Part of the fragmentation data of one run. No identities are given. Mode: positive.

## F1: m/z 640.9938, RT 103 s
229.9209 : 1310
244.1268 : 1310
267.9391 : 1369
277.8686 : 1250
291.9629 : 1489
296.9352 : 1547
319.0920 : 1310
347.9987 : 1310
476.9934 : 1428
478.0239 : 1905
517.9824 : 1428
518.8049 : 1369
536.8267 : 2261
546.8556 : 2500
566.3600 : 1666
602.0247 : 10000
603.0085 : 2143
604.0272 : 2084

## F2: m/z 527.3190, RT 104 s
141.1093 : 679
171.1531 : 1957
172.8663 : 707
186.9391 : 652
187.0630 : 625
187.1082 : 10000
188.1157 : 1875
199.1425 : 2473
200.1506 : 978
270.1776 : 5273
329.1787 : 1168
341.2183 : 3369
342.2140 : 1033
342.2421 : 734
446.9373 : 951
461.8423 : 761
468.7557 : 652
527.3188 : 6738

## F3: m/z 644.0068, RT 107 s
204.9771 : 159
274.9310 : 216
296.9770 : 216
304.0276 : 164
374.9544 : 199
394.1815 : 159
398.9780 : 164
517.9780 : 176
541.9962 : 164
573.9550 : 227
578.0569 : 250
583.0142 : 187
602.0185 : 817
622.0406 : 170
641.0081 : 1231
641.3301 : 182
641.5046 : 522
644.0128 : 10000

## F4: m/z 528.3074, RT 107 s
96.0882 : 494
141.1073 : 392
169.1026 : 409
171.1521 : 2146
187.1107 : 10000
199.1438 : 4021
223.1057 : 375
247.0375 : 562
259.1626 : 613
270.0559 : 648
270.1822 : 1874
271.1863 : 937
278.1812 : 392
329.1928 : 426
337.0117 : 443
341.2177 : 3323
373.1346 : 477
381.2889 : 665

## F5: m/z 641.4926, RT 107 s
148.9947 : 2370
270.9383 : 1852
345.0589 : 2222
369.9706 : 2000
408.0002 : 1852
416.7692 : 2519
437.0654 : 2074
506.4758 : 2074
536.8259 : 1852
555.4556 : 2668
562.1691 : 1926
566.9694 : 2519
580.9078 : 2000
602.0182 : 10000
622.0346 : 1852
637.7311 : 2000
637.9615 : 3186
641.5007 : 10000

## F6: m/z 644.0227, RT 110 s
168.0685 : 412
193.9730 : 511
320.0991 : 725
327.9958 : 544
425.9469 : 461
458.9890 : 461
518.9565 : 544
536.8244 : 560
539.9941 : 428
552.2397 : 428
582.0109 : 445
594.9224 : 527
602.0197 : 1615
622.7339 : 445
641.0002 : 1268
641.4962 : 643
642.3763 : 511
644.0140 : 10000

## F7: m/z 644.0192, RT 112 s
125.9957 : 327
230.9643 : 452
282.7934 : 427
288.9445 : 339
307.3450 : 490
308.0033 : 389
398.4789 : 352
454.0398 : 352
532.3542 : 465
562.6920 : 364
602.0228 : 1282
622.0198 : 477
639.9756 : 515
641.0043 : 2664
641.2644 : 402
641.5070 : 992
642.0089 : 553
644.0108 : 10000

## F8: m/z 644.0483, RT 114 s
125.9956 : 1062
208.9593 : 989
267.0540 : 879
307.9981 : 1245
335.9757 : 1025
355.9539 : 1429
373.9753 : 1025
486.9536 : 879
554.8890 : 1355
588.4294 : 1429
597.7340 : 1245
602.0201 : 4835
603.0333 : 1465
608.4197 : 915
641.0022 : 10000
641.5177 : 1465
641.9941 : 1429
642.5145 : 1245

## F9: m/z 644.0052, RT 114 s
149.0679 : 275
182.9792 : 306
209.9850 : 697
228.9794 : 285
244.9351 : 317
267.9497 : 581
288.9321 : 296
302.9683 : 275
327.9976 : 275
329.9987 : 306
412.1996 : 285
433.5118 : 296
542.9866 : 296
562.0083 : 359
602.0262 : 1499
637.9783 : 285
641.0001 : 3157
644.0076 : 10000

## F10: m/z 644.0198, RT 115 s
167.9433 : 167
197.1485 : 178
226.9747 : 162
333.9295 : 184
407.2735 : 178
419.9460 : 162
455.9876 : 362
476.9343 : 167
518.0087 : 173
550.5806 : 162
602.0226 : 551
603.0257 : 535
641.0072 : 1805
641.2779 : 323
641.5021 : 1025
642.0071 : 251
642.5012 : 162
644.0134 : 10000

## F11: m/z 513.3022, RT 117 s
157.1375 : 3440
185.1328 : 4558
187.1109 : 10000
188.1083 : 1561
255.9969 : 886
256.1656 : 2891
257.1720 : 633
258.1464 : 2489
299.2122 : 1160
314.1705 : 654
327.2023 : 4705
328.1995 : 1625
329.1730 : 675
360.1973 : 696
361.1814 : 781
424.2543 : 865
483.9930 : 675
513.3073 : 4915

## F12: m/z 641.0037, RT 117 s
187.1282 : 1532
274.9326 : 1008
288.9728 : 1129
326.1117 : 1089
327.0253 : 1210
333.9529 : 1371
338.9996 : 1492
418.4759 : 1250
430.3767 : 1331
479.9809 : 1129
499.9917 : 1613
543.0453 : 1290
562.0046 : 1089
582.0234 : 2057
602.0225 : 5200
603.0258 : 2822
622.0289 : 1371
640.9998 : 10000

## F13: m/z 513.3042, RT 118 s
157.1356 : 1687
169.1002 : 331
185.1304 : 2729
187.0704 : 322
187.1101 : 10000
188.1196 : 1017
256.1687 : 3564
257.1747 : 496
258.1421 : 991
299.2086 : 782
327.2018 : 4270
328.2110 : 1044
329.1737 : 470
424.2531 : 374
513.3025 : 3601

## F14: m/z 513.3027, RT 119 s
141.1046 : 581
157.1357 : 1769
169.0992 : 408
185.1304 : 1821
187.0756 : 503
187.1089 : 10000
188.1152 : 1093
256.1671 : 2360
257.1704 : 373
258.1456 : 1024
282.1801 : 408
284.1586 : 356
299.2083 : 538
327.2032 : 4866
328.1884 : 356
328.2226 : 460
329.1796 : 330
513.2989 : 4675

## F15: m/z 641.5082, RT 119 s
138.0594 : 2469
218.0532 : 1898
252.9492 : 1772
285.0105 : 2911
311.0095 : 1898
332.9952 : 2089
380.7474 : 1962
420.1918 : 2216
477.5300 : 1898
542.0096 : 1962
546.6081 : 3417
582.0252 : 3037
602.0219 : 10000
603.0133 : 2089
605.0142 : 2531
633.5814 : 1962
639.9647 : 1772
641.5151 : 4241

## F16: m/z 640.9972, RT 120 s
188.0116 : 1381
229.9877 : 1422
234.9657 : 1088
367.9930 : 1381
370.0906 : 1465
393.9710 : 1967
407.4655 : 1046
413.4238 : 1422
479.4208 : 1381
497.9388 : 1255
500.9883 : 1171
548.4512 : 1130
582.0574 : 1422
583.0291 : 1339
602.0355 : 4602
602.9835 : 1004
622.0078 : 1422
641.0049 : 10000

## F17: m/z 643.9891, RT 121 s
83.0272 : 1975
193.0651 : 1711
231.9051 : 1711
245.9435 : 2632
270.1203 : 1908
287.9507 : 1908
309.9939 : 1975
331.9523 : 2368
353.9527 : 2238
455.9765 : 1777
541.2785 : 2040
602.0255 : 9740
602.4741 : 1777
604.0274 : 1843
637.9624 : 2368
641.0056 : 10000
641.5013 : 4144
642.0081 : 2895

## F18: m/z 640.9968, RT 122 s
210.9251 : 1543
225.0111 : 1383
254.9268 : 1489
280.8233 : 1383
290.9347 : 1809
307.9492 : 1437
327.1772 : 1383
384.0067 : 1649
387.2451 : 1329
396.0188 : 2021
457.9624 : 1277
479.9820 : 1383
506.0721 : 1702
602.0214 : 9736
603.0245 : 2554
609.4210 : 1809
616.9162 : 1383
641.0010 : 10000

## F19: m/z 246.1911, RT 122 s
86.1018 : 10000
92.0637 : 980
116.9928 : 1149
136.0808 : 1081
143.0075 : 912
146.0570 : 676
155.1211 : 845
166.1077 : 642
169.0183 : 811
187.0874 : 608
189.0475 : 709
229.1309 : 878
230.1730 : 574
236.9043 : 540
246.1909 : 574

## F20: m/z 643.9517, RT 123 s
242.9833 : 1407
246.8875 : 1359
249.9475 : 2136
253.1372 : 1310
323.1087 : 1310
360.9450 : 1310
458.0740 : 1456
495.9726 : 1262
518.0079 : 1456
520.0016 : 1310
561.9926 : 1650
602.0187 : 5921
603.0364 : 1650
617.9651 : 2087
631.4964 : 1407
637.9716 : 1553
641.0048 : 10000
641.4998 : 3543

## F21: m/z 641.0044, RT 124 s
288.8911 : 599
299.9088 : 661
311.9477 : 1095
337.0952 : 620
376.7625 : 950
397.0749 : 703
455.9841 : 889
492.4190 : 930
507.6137 : 579
517.9958 : 889
523.4634 : 682
571.5116 : 703
580.3212 : 744
589.3430 : 930
596.4745 : 703
602.0250 : 4773
631.5033 : 579
641.0023 : 10000

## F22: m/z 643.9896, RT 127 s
120.9782 : 1270
187.9487 : 1270
279.9841 : 2222
293.9415 : 1270
330.9974 : 1534
337.1591 : 1375
341.9072 : 1375
455.9885 : 1481
501.9878 : 2170
521.9979 : 1534
562.0311 : 2645
602.0294 : 3968
617.9641 : 1640
640.9549 : 2116
641.0012 : 10000
641.1526 : 1746
641.4985 : 2856
642.0005 : 1375

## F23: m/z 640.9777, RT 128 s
125.9971 : 2796
238.9422 : 1887
249.0682 : 1817
250.9759 : 1817
271.1400 : 2097
331.9524 : 2867
341.9290 : 2097
368.9600 : 2446
395.9735 : 1887
409.2552 : 2028
414.9372 : 1887
471.3101 : 1817
515.8369 : 2028
518.0026 : 2517
593.4245 : 2237
602.0235 : 10000
603.0349 : 3356
604.0065 : 2517

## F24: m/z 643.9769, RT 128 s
136.1083 : 1429
209.0310 : 1429
227.1234 : 1471
282.0008 : 1387
317.9618 : 1302
331.9724 : 2227
486.0671 : 1387
500.2043 : 1387
519.9944 : 1513
549.2040 : 1260
552.1991 : 1639
562.0195 : 1260
582.0126 : 1975
602.0162 : 5376
603.0417 : 1513
607.4545 : 1681
640.9995 : 10000
641.5041 : 2646

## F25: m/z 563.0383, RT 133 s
204.0922 : 337
205.0961 : 407
239.7533 : 430
271.0300 : 826
292.9507 : 686
293.0148 : 10000
294.0202 : 1267
295.0104 : 1652
296.0139 : 407
311.0352 : 500
327.8270 : 314
336.0485 : 477
341.1994 : 372
345.0007 : 349
384.1084 : 326
450.2161 : 384
477.2487 : 349
497.0437 : 314

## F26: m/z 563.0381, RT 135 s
132.1062 : 573
136.0775 : 1594
156.0128 : 836
203.1098 : 433
207.1161 : 820
254.1441 : 387
293.0182 : 10000
294.0047 : 1146
295.0132 : 774
311.0220 : 789
318.1480 : 433
345.9915 : 433
350.8828 : 418
362.9416 : 464
364.1613 : 480
431.0861 : 387
478.4978 : 774
497.3277 : 403

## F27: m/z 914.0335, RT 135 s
232.8956 : 809
271.0231 : 1097
293.0127 : 10000
294.0173 : 2194
295.0037 : 1724
311.0188 : 836
461.7213 : 992
463.0283 : 836
567.9577 : 731
573.4913 : 731
580.8763 : 836
590.4383 : 757
590.9213 : 757
597.2655 : 783
621.9205 : 836
623.9580 : 1044
644.0133 : 1201
767.8668 : 1122

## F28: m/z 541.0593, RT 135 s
85.1052 : 990
156.0148 : 4812
165.9484 : 1092
203.1544 : 751
225.9925 : 751
227.0595 : 1024
239.8413 : 990
256.1669 : 1229
271.0326 : 10000
290.0241 : 1092
327.0014 : 1741
327.2431 : 990
356.2437 : 1194
426.9726 : 1058
431.0099 : 990
456.4671 : 1126
467.0382 : 819
517.8991 : 922

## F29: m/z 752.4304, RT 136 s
117.1093 : 796
209.0999 : 1008
215.1417 : 5596
228.1391 : 1750
242.1496 : 3184
383.2350 : 2520
395.1330 : 743
427.2693 : 955
437.1448 : 769
477.1282 : 875
511.2900 : 1008
539.4158 : 796
562.0742 : 822
601.4077 : 796
613.6099 : 769
639.2559 : 1061
715.1342 : 769
752.4304 : 10000

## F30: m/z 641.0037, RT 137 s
244.1157 : 1166
259.9958 : 1884
292.0123 : 1838
331.9565 : 1256
333.9518 : 2197
423.0282 : 1973
425.8197 : 1614
449.1243 : 1570
455.9908 : 2734
468.5118 : 1479
521.9952 : 1390
527.4773 : 1166
582.0162 : 1436
600.9739 : 1211
602.0269 : 4170
603.0505 : 1436
611.7161 : 1256
641.0052 : 10000

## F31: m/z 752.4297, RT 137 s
172.0240 : 941
181.0954 : 706
215.1416 : 4211
228.1361 : 965
240.1313 : 753
242.1537 : 1012
246.9111 : 776
248.9847 : 800
370.2033 : 1576
371.9044 : 706
383.2246 : 1741
396.2420 : 729
538.3060 : 1200
575.9525 : 776
622.0333 : 1459
649.7723 : 753
695.1561 : 823
752.4316 : 10000

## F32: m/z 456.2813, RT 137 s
136.0809 : 818
143.1193 : 1433
171.1158 : 1989
185.0156 : 1608
209.1132 : 994
215.1422 : 10000
216.1533 : 994
284.1132 : 1199
286.1791 : 3127
344.1047 : 1082
350.0571 : 877
355.1622 : 877
360.1810 : 1111
410.2315 : 818
413.7065 : 906
416.1701 : 818
418.4329 : 1024
456.2871 : 2925

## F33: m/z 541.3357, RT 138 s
157.1333 : 1250
183.0416 : 750
185.1308 : 5024
187.1115 : 3401
201.1267 : 750
215.1425 : 10000
256.1630 : 1375
301.1043 : 1025
327.2018 : 2125
328.2137 : 975
340.9839 : 825
348.1545 : 825
351.9903 : 925
381.1243 : 950
429.2083 : 775
465.3950 : 1075
522.1282 : 775
538.2842 : 925

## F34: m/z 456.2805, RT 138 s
143.1181 : 755
171.1131 : 2085
187.1074 : 1027
201.0491 : 1299
215.1429 : 10000
216.1387 : 846
240.1469 : 1238
265.0302 : 786
286.1481 : 1148
287.0425 : 725
318.1129 : 786
323.0982 : 876
339.2150 : 755
341.2159 : 1118
348.1296 : 725
382.9943 : 846
408.9699 : 846
456.2856 : 997

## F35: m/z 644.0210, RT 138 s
185.9572 : 2249
272.9457 : 3645
290.0143 : 2559
293.1262 : 2946
407.3850 : 2172
439.2778 : 3568
453.9423 : 2095
456.1600 : 2637
465.2350 : 2404
476.1631 : 2559
477.5263 : 2404
502.4969 : 2404
540.0140 : 3101
566.7195 : 2327
600.7413 : 2482
602.0244 : 10000
624.4351 : 2559
640.9985 : 9617

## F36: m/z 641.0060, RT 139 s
143.0787 : 1144
230.0697 : 1013
234.9370 : 883
236.0873 : 850
292.9270 : 948
318.0467 : 1372
349.0060 : 883
365.0986 : 1209
398.9360 : 850
417.9767 : 948
434.4321 : 850
457.9893 : 980
476.9992 : 1177
539.9989 : 1274
556.1423 : 1013
602.0263 : 3857
638.2966 : 883
641.0045 : 10000

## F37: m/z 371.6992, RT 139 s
122.0778 : 2900
132.0950 : 3201
136.0780 : 10000
138.9915 : 3701
188.0214 : 2800
269.9377 : 3501
279.9815 : 3101
283.1027 : 4099
311.9540 : 2800
315.9785 : 3701
323.1114 : 3301
338.7202 : 2900
347.0092 : 3201
348.0101 : 5200
349.0039 : 3201
350.4306 : 5200
358.0150 : 5801
359.9731 : 2900

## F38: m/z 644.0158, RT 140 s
101.0796 : 414
285.0713 : 374
344.0566 : 481
366.9812 : 454
461.9954 : 414
475.0857 : 427
479.9272 : 601
499.5132 : 387
509.3122 : 547
516.7793 : 454
538.8618 : 467
540.0136 : 441
581.9113 : 400
600.5553 : 400
602.0119 : 2109
603.0317 : 454
641.0048 : 3230
644.0117 : 10000

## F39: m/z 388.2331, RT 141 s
86.0825 : 755
120.0872 : 620
128.0534 : 916
128.0768 : 10000
140.0570 : 1159
145.1351 : 701
176.0964 : 674
202.0441 : 647
217.0622 : 674
245.1404 : 728
283.1060 : 647
293.0493 : 916
330.0775 : 728
368.1745 : 889
369.2373 : 647
370.2193 : 3127
386.1242 : 889
388.2347 : 2776

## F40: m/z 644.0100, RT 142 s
275.1508 : 296
300.9874 : 262
344.0418 : 330
353.9495 : 288
385.1550 : 313
455.9894 : 406
471.0131 : 279
575.9549 : 389
582.0082 : 296
602.0258 : 1389
603.0429 : 313
622.0377 : 517
623.0759 : 415
627.9830 : 262
641.0065 : 1770
641.4986 : 474
642.0146 : 483
644.0104 : 10000

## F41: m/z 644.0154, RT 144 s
267.9344 : 232
332.1182 : 239
352.0327 : 239
379.9576 : 254
445.2566 : 321
479.0258 : 262
489.7510 : 232
496.1347 : 254
531.8843 : 247
533.5488 : 276
538.5483 : 381
602.0230 : 919
602.4490 : 232
603.0258 : 381
641.0030 : 1300
641.5005 : 314
642.0074 : 247
644.0095 : 10000

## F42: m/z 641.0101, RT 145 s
204.9747 : 1616
212.9159 : 1818
245.9380 : 1414
248.9189 : 1768
256.1511 : 1869
296.9936 : 1414
327.1569 : 1414
338.9571 : 1566
454.0002 : 1616
455.9995 : 2122
512.0066 : 1616
518.0056 : 2778
601.9796 : 1566
602.0216 : 10000
619.1806 : 1718
622.0546 : 1666
630.7518 : 1768
641.0106 : 8687

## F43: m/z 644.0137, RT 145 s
241.1362 : 755
244.9373 : 681
314.8123 : 608
329.0007 : 663
359.9794 : 552
375.7954 : 663
376.7190 : 589
406.4149 : 534
424.9470 : 773
435.9890 : 552
518.0004 : 865
562.0024 : 700
571.0300 : 571
602.0202 : 1307
611.9954 : 755
640.4134 : 571
641.0032 : 2837
644.0105 : 10000

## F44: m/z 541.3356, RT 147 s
157.1354 : 1276
158.1410 : 526
165.0597 : 399
185.1306 : 3643
215.1410 : 10000
216.1458 : 1149
238.1576 : 545
256.1684 : 2561
279.1343 : 1344
286.1773 : 916
287.1808 : 643
327.2057 : 4216
328.2094 : 759
357.2115 : 692
462.8585 : 409
474.8145 : 399
523.3226 : 389
541.3347 : 5308

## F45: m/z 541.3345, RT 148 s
86.1014 : 378
157.1363 : 2177
158.1398 : 775
169.1029 : 432
185.1299 : 2418
186.1360 : 520
215.1415 : 10000
216.1472 : 1011
256.1669 : 2247
257.1657 : 438
279.1313 : 378
286.1759 : 627
327.2044 : 3792
328.2074 : 479
357.2095 : 473
541.3328 : 6025

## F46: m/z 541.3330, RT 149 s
76.9970 : 537
143.0866 : 450
157.1373 : 2412
185.1299 : 3350
195.0802 : 537
215.1405 : 10000
216.1484 : 1138
256.1714 : 1274
279.1447 : 625
286.1798 : 1475
287.1815 : 975
299.2088 : 1175
327.2047 : 3762
328.2108 : 1663
331.2224 : 512
341.2299 : 475
477.5079 : 537
541.3334 : 5688

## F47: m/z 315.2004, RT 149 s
86.1029 : 440
100.0794 : 899
128.0739 : 10000
129.0772 : 655
149.0612 : 1212
185.1302 : 562

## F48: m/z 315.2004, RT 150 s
86.1007 : 745
100.0792 : 1054
128.0729 : 10000
129.0772 : 1065
132.1074 : 458
146.0623 : 341
149.0621 : 1927
150.0661 : 735
157.1416 : 884
185.1339 : 820
313.2066 : 426

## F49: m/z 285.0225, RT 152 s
92.0537 : 1182
108.0491 : 2424
130.0198 : 773
140.0103 : 530
156.0150 : 10000
157.0156 : 1500
158.0091 : 894
172.0598 : 712
191.0319 : 545
206.0092 : 515
217.0341 : 697
217.0868 : 606
225.0056 : 576
226.0490 : 530
262.0412 : 1864
262.7538 : 500
283.1454 : 742
285.0240 : 5864

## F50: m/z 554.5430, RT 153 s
157.1342 : 1388
185.1299 : 2974
204.8849 : 1161
215.1410 : 1841
229.1560 : 10000
230.1554 : 906
256.1671 : 2522
299.2146 : 1048
300.1968 : 2012
329.0692 : 878
353.0451 : 1020
403.0281 : 1218
444.9458 : 963
455.2014 : 1274
456.4675 : 878
516.0151 : 935
535.1855 : 963
552.2826 : 1161

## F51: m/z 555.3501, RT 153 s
157.1307 : 610
185.1338 : 2827
186.1303 : 635
215.1403 : 698
229.1576 : 8345
230.1614 : 2404
256.1698 : 2155
273.1275 : 523
299.2114 : 710
300.1970 : 922
301.2032 : 623
327.2041 : 1257
328.2058 : 1221
336.1516 : 585
371.2332 : 809
443.0283 : 548
552.2719 : 498
555.3540 : 10000

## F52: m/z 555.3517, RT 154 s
86.1001 : 488
183.1517 : 531
185.1327 : 3164
211.1422 : 414
215.1379 : 616
229.1570 : 10000
230.1589 : 573
256.1674 : 3821
257.1685 : 658
299.2093 : 414
300.1921 : 977
325.2310 : 499
327.2008 : 2378
328.2049 : 754
341.9569 : 393
382.2917 : 414
553.1152 : 361
555.3514 : 6743

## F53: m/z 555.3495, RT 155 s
157.1410 : 1466
185.1298 : 7510
214.0032 : 1027
229.1569 : 10000
256.1671 : 4312
283.0240 : 880
284.7167 : 1144
299.2007 : 1115
300.1889 : 1642
311.0329 : 939
327.1950 : 1232
331.2050 : 968
407.0721 : 1144
448.8711 : 968
462.0088 : 968
500.9409 : 939
512.1287 : 880
555.3440 : 2551

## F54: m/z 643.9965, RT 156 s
207.0607 : 3114
233.0029 : 2457
241.0459 : 2623
272.9405 : 2623
328.0010 : 2786
340.0749 : 3277
391.0114 : 2457
391.0931 : 5161
442.4303 : 2457
459.2546 : 2457
497.1673 : 2703
511.0618 : 2949
555.5905 : 2540
582.0031 : 3932
602.0242 : 10000
622.0195 : 3195
641.0063 : 8275
641.4946 : 3852

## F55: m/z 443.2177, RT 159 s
123.0720 : 559
128.0803 : 500
136.0806 : 397
171.0482 : 588
175.0822 : 456
187.0801 : 647
203.1103 : 500
274.1443 : 485
285.2018 : 471
298.1085 : 441
386.6955 : 426
421.1035 : 456
424.1569 : 573
426.1174 : 529
426.1828 : 2279
428.2029 : 515
441.2520 : 1221
443.2215 : 10000

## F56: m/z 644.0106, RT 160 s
278.1258 : 275
310.1274 : 343
372.9216 : 314
398.7657 : 373
430.9641 : 304
459.9281 : 314
519.3954 : 294
534.6555 : 382
549.0989 : 333
601.0119 : 314
601.9401 : 412
602.0327 : 853
614.2569 : 333
622.9953 : 294
641.0058 : 1392
641.3453 : 549
641.4963 : 784
644.0101 : 10000

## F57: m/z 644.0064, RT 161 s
213.1177 : 468
226.9267 : 483
231.1163 : 407
261.1206 : 392
275.8903 : 392
297.9926 : 437
370.9896 : 422
489.7003 : 407
522.0132 : 437
527.0250 : 392
559.3078 : 528
582.0082 : 437
602.0248 : 618
622.0170 : 588
640.9393 : 1161
641.0082 : 2368
641.5039 : 1417
644.0128 : 10000

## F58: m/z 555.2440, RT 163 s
136.0789 : 10000
182.0803 : 1010
183.1157 : 3486
229.9638 : 1042
241.1404 : 1824
262.0835 : 1140
288.9561 : 912
345.1456 : 2737
359.2502 : 1205
362.0639 : 945
374.1666 : 1921
375.1730 : 1759
407.7921 : 945
427.9373 : 945
444.7661 : 1172
506.6541 : 1205
547.2117 : 977
555.2428 : 1140

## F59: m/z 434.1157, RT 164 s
178.9884 : 1063
271.0675 : 1160
283.0616 : 7632
295.0665 : 1160
296.0636 : 1087
309.0776 : 1812
313.0717 : 10000
314.0670 : 2078
314.9418 : 1014
323.0977 : 1836
337.0753 : 2922
338.0787 : 1232
349.0680 : 1498
367.0830 : 1740
379.0735 : 1281
415.1036 : 4880
416.1092 : 3188
434.1195 : 1063

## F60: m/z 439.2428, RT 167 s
119.0526 : 1371
126.9782 : 582
147.0487 : 10000
155.1176 : 748
203.1160 : 900
204.1051 : 4471
239.1037 : 526
260.0222 : 526
270.3124 : 748
274.1912 : 2284
275.1741 : 1827
292.2040 : 6063
293.2081 : 1551
306.1476 : 485
359.2069 : 498
395.2506 : 526
398.7059 : 485
439.2395 : 4542

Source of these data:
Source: Homo sapiens
Acquired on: impact
This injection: extract: ethanol-water (9:1); material: feces; method: C18 reverse phase, ESI positive, Maxis Impact HD; time: day 18; clinical group: healthy
Title: Malawi Legume Study
Repository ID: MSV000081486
